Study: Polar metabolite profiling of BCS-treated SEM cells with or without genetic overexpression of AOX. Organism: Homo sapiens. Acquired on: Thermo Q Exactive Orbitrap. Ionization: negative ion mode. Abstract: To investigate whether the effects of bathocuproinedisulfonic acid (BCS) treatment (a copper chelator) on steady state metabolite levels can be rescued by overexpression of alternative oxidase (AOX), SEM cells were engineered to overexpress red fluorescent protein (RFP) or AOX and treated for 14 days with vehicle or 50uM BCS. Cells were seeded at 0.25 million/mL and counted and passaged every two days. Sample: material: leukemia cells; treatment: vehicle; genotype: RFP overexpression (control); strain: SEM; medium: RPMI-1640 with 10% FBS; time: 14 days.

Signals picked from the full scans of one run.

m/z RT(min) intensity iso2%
390.036 8.92 4.9e5 -
165.019 8.92 4.0e5 -
348.062 8.92 3.5e5 -
257.981 8.92 3.4e5 -
220.179 8.92 3.1e5 -
383.986 8.92 3.0e5 7
265.056 8.92 2.2e5 -
339.057 8.92 2.2e5 -
278.998 8.92 1.9e5 -
432.024 8.92 1.7e5 -
361.022 8.92 1.7e5 -
286.919 8.92 1.3e5 -
387.067 8.92 1.3e5 -
405.047 8.92 1.1e5 -
327.033 8.92 1.0e5 -
281.248 8.92 9.9e4 -
235.045 8.92 8.1e4 -
230.979 8.92 7.9e4 -
302.101 8.92 7.3e4 -
560.018 8.92 6.8e4 -
391.032 8.94 1.5e6 -
374.041 8.94 1.5e6 -
365.036 8.94 1.3e6 -
381.981 8.94 9.3e5 -
392.052 8.94 4.5e5 -
615.183 8.94 1.9e5 -
607.939 8.94 1.4e5 -
372.031 8.94 1.3e5 -
347.043 8.94 1.3e5 -
218.030 8.95 4.3e5 -
419.009 8.95 1.9e5 -
321.014 8.95 1.7e5 -
389.053 8.95 1.4e5 -
369.003 8.95 1.4e5 -
291.008 8.95 1.4e5 -
433.131 8.95 1.2e5 -
609.166 8.95 1.1e5 -
609.937 8.95 1.0e5 -
381.110 8.97 1.9e5 -
382.984 8.97 1.0e5 -
557.143 8.97 8.3e4 -
432.127 8.97 1.0e6 -
361.047 8.97 8.2e5 -
369.056 8.97 4.3e5 -
408.005 8.97 2.7e5 -
343.042 8.97 2.7e5 -
438.022 8.97 2.3e5 -
665.121 8.97 1.8e5 -
608.160 8.99 3.3e5 -
501.216 8.99 1.1e5 -
487.200 8.99 9.7e4 -
515.230 8.99 7.1e4 -
263.002 8.99 6.8e4 -
322.021 9.00 1.1e6 -
664.118 9.00 4.3e5 -
311.168 9.00 2.4e5 -
88.012 9.02 7.7e5 -
499.050 9.02 3.5e5 -
394.017 9.02 3.3e5 -
354.995 9.02 3.2e5 -
456.086 9.05 6.6e5 -
407.011 9.05 5.2e5 -
72.993 9.05 5.1e5 -
249.022 9.05 4.3e5 -
489.068 9.05 4.3e5 -
357.027 9.05 4.2e5 -
543.060 9.05 3.8e5 -
182.009 9.07 1.2e6 -
157.014 9.07 9.9e5 -
117.008 9.07 8.6e5 -
271.004 9.07 7.9e5 -
533.058 9.07 4.2e5 -
435.079 9.07 3.6e5 -
498.041 9.09 6.8e4 -
229.976 9.12 1.7e6 -
253.002 9.12 1.4e6 -
437.020 9.12 5.7e5 -
392.063 9.12 5.0e5 -
351.093 9.14 2.6e5 -
351.115 9.14 1.0e5 -
377.004 9.14 7.8e4 -
389.012 9.14 9.3e5 -
565.036 9.14 3.4e5 -
339.200 9.14 3.3e5 -
351.102 9.16 3.0e5 -
307.989 9.16 1.9e5 -
572.001 9.16 1.4e5 -
260.992 9.16 1.2e5 -
395.018 9.16 1.0e5 -
541.023 9.16 1.0e5 -
258.985 9.16 8.8e4 -
395.008 9.16 8.5e4 -
532.061 9.16 8.3e4 -
386.113 9.16 7.3e4 -
83.014 9.17 1.3e6 -
272.088 9.17 5.4e5 -
332.076 9.19 5.9e5 -
351.022 9.19 2.2e5 -
73.029 9.19 7.1e5 -
522.087 9.19 6.9e5 -
376.005 9.19 5.8e5 -
346.057 9.19 3.8e5 -
174.733 9.22 9.5e5 -
362.050 9.22 4.2e5 -
333.068 9.22 4.0e5 -
284.268 9.22 3.4e5 -
393.013 9.24 9.8e5 -
131.035 9.24 1.5e6 -
350.049 9.24 6.4e5 -
535.074 9.24 5.2e5 -
175.315 9.27 1.0e6 -
334.075 9.27 9.0e5 -
354.064 9.27 5.0e5 -
211.001 9.29 6.9e5 -
549.057 9.29 6.6e5 -
154.999 9.29 4.1e5 -
394.017 9.29 3.4e5 -
662.103 9.31 2.4e5 -
540.053 9.31 1.6e5 -
174.992 9.31 1.1e6 -
175.052 9.34 1.4e6 -
176.020 9.34 1.1e6 -
234.991 9.34 7.0e5 -
226.017 9.34 4.4e5 -
587.024 9.34 2.8e5 -
550.059 9.36 1.3e5 -
260.992 9.36 1.3e5 -
541.022 9.36 1.1e5 -
86.000 9.36 1.4e6 -
364.990 9.36 1.1e6 -
570.998 9.36 9.9e5 -
259.985 9.36 4.2e5 -
426.937 9.36 3.7e5 -
571.054 9.36 3.4e5 -
390.016 9.36 2.1e5 -
563.987 9.38 8.1e4 -
131.046 9.39 1.3e6 -
157.014 9.39 1.0e6 -
175.061 9.39 4.2e5 -
357.027 9.39 2.4e5 -
359.007 9.41 8.3e4 -
339.959 9.41 5.5e5 -
408.006 9.41 2.1e5 -
231.972 9.41 2.0e5 -
529.085 9.41 1.7e5 -
390.997 9.41 1.6e5 -
407.064 9.41 1.5e5 -
170.009 9.44 5.3e5 -
161.009 9.44 4.1e5 -
136.040 9.44 2.7e5 -
551.068 9.44 1.9e5 -
557.058 9.44 1.5e5 -
534.078 9.44 1.3e5 -
295.885 9.44 1.3e5 -
188.056 9.46 7.7e5 -
570.998 9.46 7.0e5 -
207.014 9.46 6.7e5 -
277.056 9.46 6.4e5 -
254.991 9.46 5.3e5 -
394.051 9.46 4.4e5 -
369.056 9.46 3.1e5 -
349.041 9.46 2.9e5 -
185.986 9.46 2.9e5 -
74.991 9.46 2.6e5 -
361.022 9.46 2.5e5 -
595.011 9.46 2.1e5 -
262.017 9.46 2.0e5 -
167.004 9.46 1.8e5 -
402.048 9.46 1.3e5 -
249.025 9.46 1.3e5 -
436.024 9.46 1.3e5 -
100.012 9.46 1.3e5 -
231.062 9.46 1.3e5 -
247.045 9.46 1.2e5 -
292.067 9.46 1.1e5 -
363.037 9.46 1.0e5 -
233.030 9.46 9.8e4 -
341.109 9.46 8.6e4 -
461.074 9.48 1.5e5 -
396.998 9.49 1.6e6 12
390.036 9.49 5.2e5 -
408.060 9.49 4.4e5 -
353.009 9.49 2.8e5 -
321.046 9.49 2.2e5 -
389.034 9.49 1.7e5 -
230.979 9.49 1.3e5 -
471.104 9.49 1.3e5 -
339.199 9.49 1.3e5 -
306.008 9.49 9.3e4 -
587.051 9.49 9.0e4 -
299.044 9.49 8.9e4 -
425.037 9.49 8.4e4 -
298.047 9.49 8.2e4 -
345.059 9.49 8.0e4 -
567.028 9.49 7.9e4 -
311.014 9.49 7.9e4 -
278.060 9.49 7.8e4 -
313.037 9.49 6.7e4 -
682.132 9.51 1.5e5 7
315.012 9.51 1.1e5 -
360.026 9.51 7.8e4 -
368.055 9.51 1.4e6 -
392.052 9.51 7.5e5 -
88.004 9.51 4.5e5 -
98.967 9.51 3.0e5 -
392.036 9.51 2.6e5 -
154.015 9.51 2.5e5 -
169.016 9.51 2.0e5 -
108.003 9.51 2.0e5 -
347.043 9.51 1.9e5 -
275.013 9.51 1.8e5 -
277.144 9.51 1.7e5 -
258.985 9.51 1.5e5 -
407.044 9.51 1.3e5 -
365.994 9.51 1.3e5 -
350.975 9.51 1.3e5 -
249.149 9.51 1.2e5 -
418.980 9.51 1.2e5 -
261.061 9.51 1.0e5 -
125.024 9.51 1.0e5 -
242.176 9.51 9.9e4 -
389.053 9.51 9.3e4 -
432.976 9.51 7.9e4 -
284.041 9.51 7.6e4 -
265.020 9.51 7.6e4 -
317.032 9.51 7.1e4 -
405.028 9.53 7.4e4 -
119.035 9.54 6.2e5 -
157.087 9.54 2.1e5 -
589.025 9.54 1.9e5 -
166.054 9.54 1.9e5 -
278.998 9.54 1.9e5 -
397.964 9.54 1.9e5 -
327.033 9.54 1.7e5 -
349.059 9.54 1.0e5 -
243.062 9.54 9.9e4 -
250.144 9.54 9.6e4 -
280.983 9.54 7.4e4 -
265.083 9.54 7.4e4 -
545.081 9.54 7.2e4 -
249.061 9.54 6.8e4 -
175.017 9.56 6.1e5 -
423.039 9.56 8.0e4 -
104.035 9.59 6.4e5 -
74.025 9.59 5.3e5 -
108.042 9.59 2.8e5 -
93.034 9.59 2.4e5 -
390.998 9.59 1.8e5 -
157.051 9.59 1.1e5 -
193.007 9.59 1.1e5 -
102.019 9.59 9.5e4 -
275.092 9.59 8.5e4 -
135.971 9.59 7.8e4 -
409.098 9.59 6.9e4 -
471.025 9.61 8.3e4 -
99.009 9.61 1.6e6 -
364.991 9.61 6.6e5 -
570.998 9.61 5.9e5 -
213.981 9.61 5.5e5 -
344.060 9.61 4.7e5 -
305.051 9.61 4.3e5 -
138.986 9.61 4.1e5 -
390.080 9.61 2.8e5 -
229.986 9.61 2.1e5 -
366.068 9.61 2.0e5 -
260.992 9.61 1.7e5 -
166.014 9.61 1.5e5 -
353.054 9.61 1.4e5 -
145.997 9.61 1.4e5 -
187.098 9.61 1.3e5 -
246.023 9.61 1.2e5 -
135.045 9.61 1.2e5 -
319.048 9.61 1.2e5 -
344.048 9.61 1.0e5 -
276.987 9.61 9.8e4 -
174.013 9.61 9.5e4 -
206.030 9.61 8.7e4 -
321.095 9.61 7.9e4 -
457.056 9.61 7.1e4 -
372.971 9.61 6.8e4 -
278.947 9.63 2.3e5 -
168.028 9.64 6.9e5 -
409.008 9.64 1.9e5 -
315.068 9.64 1.3e5 -
159.066 9.64 1.2e5 -
186.026 9.64 1.1e5 -
148.053 9.64 1.0e5 -
245.039 9.64 9.2e4 -
453.014 9.64 8.5e4 -
383.084 9.64 8.3e4 -
337.041 9.64 7.4e4 -
315.081 9.66 7.7e5 -
152.060 9.66 1.6e6 -
102.056 9.66 1.5e6 -
96.970 9.66 9.8e5 -
279.939 9.66 3.0e5 -
147.043 9.66 2.9e5 -
374.053 9.66 1.8e5 -
175.089 9.66 1.5e5 -
237.124 9.66 1.4e5 -
137.024 9.66 1.3e5 -
425.003 9.66 1.2e5 -
380.047 9.66 1.2e5 -
337.063 9.66 1.2e5 -
241.217 9.66 1.1e5 -
331.046 9.66 1.0e5 -
331.055 9.66 9.9e4 -
294.994 9.66 8.9e4 -
330.064 9.66 8.7e4 -
275.041 9.66 7.2e4 -
116.080 9.66 7.0e4 -
276.072 9.68 1.3e5 -
323.062 9.69 2.4e5 -
232.082 9.69 1.9e5 -
150.002 9.69 1.4e5 -
229.958 9.69 1.1e5 -
294.083 9.69 1.0e5 -
435.078 9.71 6.8e5 -
146.092 9.71 2.4e5 -
535.026 9.71 1.9e5 -
320.062 9.71 1.5e5 -
148.994 9.71 1.0e5 -
261.072 9.71 1.0e5 -
398.057 9.71 8.0e4 -
329.112 9.73 3.4e5 5
395.968 9.73 1.6e6 -
257.981 9.73 8.6e5 -
534.122 9.73 4.9e5 -
71.014 9.73 3.9e5 -
350.073 9.73 1.8e5 -
156.030 9.73 1.5e5 -
358.091 9.73 1.3e5 -
176.045 9.73 1.1e5 -
186.953 9.73 9.2e4 -
96.009 9.73 7.5e4 -
159.030 9.73 7.4e4 -
130.051 9.76 6.1e5 -
114.019 9.76 2.0e5 -
185.969 9.76 1.2e5 -
436.081 9.76 1.2e5 -
199.097 9.76 9.2e4 -
177.040 9.76 9.1e4 -
173.082 9.76 8.7e4 -
144.111 9.76 8.2e4 -
154.027 9.78 5.1e5 -
134.047 9.78 3.1e5 -
242.080 9.78 2.9e5 -
131.082 9.78 9.6e4 -
93.001 9.78 9.5e4 -
337.093 9.78 8.4e4 -
168.043 9.81 1.5e6 -
122.985 9.81 5.6e5 -
280.035 9.81 3.9e5 -
152.012 9.81 3.2e5 -
95.962 9.81 1.8e5 -
133.033 9.81 1.2e5 -
427.125 9.81 1.0e5 -
117.056 9.81 7.2e4 -
138.014 9.81 6.7e4 -
137.041 9.83 1.6e6 -
218.035 9.83 4.4e5 -
228.064 9.83 1.7e5 -
88.040 9.83 1.6e5 -
178.992 9.83 1.3e5 -
548.190 9.83 9.6e4 -
226.048 9.83 8.6e4 -
93.019 9.83 8.3e4 -
118.041 9.83 7.9e4 -
86.025 9.83 7.5e4 -
125.006 9.83 6.7e4 -
312.085 9.85 7.5e4 -
220.032 9.86 1.7e5 -
197.976 9.86 1.6e5 -
184.038 9.86 8.9e4 -
123.009 9.86 8.3e4 -
160.061 9.86 8.3e4 -
135.045 9.86 6.8e4 -
257.981 9.88 1.5e6 -
359.042 9.88 9.1e5 -
351.057 9.88 8.0e5 -
364.991 9.88 7.7e5 -
175.017 9.88 6.1e5 -
534.122 9.88 4.5e5 -
392.051 9.88 3.6e5 -
550.116 9.88 2.9e5 -
374.086 9.88 2.6e5 -
259.984 9.88 2.3e5 -
394.051 9.88 2.2e5 -
426.937 9.88 2.2e5 -
307.989 9.88 1.7e5 -
308.980 9.88 1.6e5 -
172.958 9.88 1.3e5 -
157.014 9.88 1.0e5 -
426.069 9.88 9.9e4 -
197.007 9.88 9.0e4 -
406.008 9.88 7.6e4 -
295.885 9.88 7.4e4 -
869.192 9.88 7.3e4 -
75.009 9.91 1.7e6 -
71.014 9.91 4.1e5 -
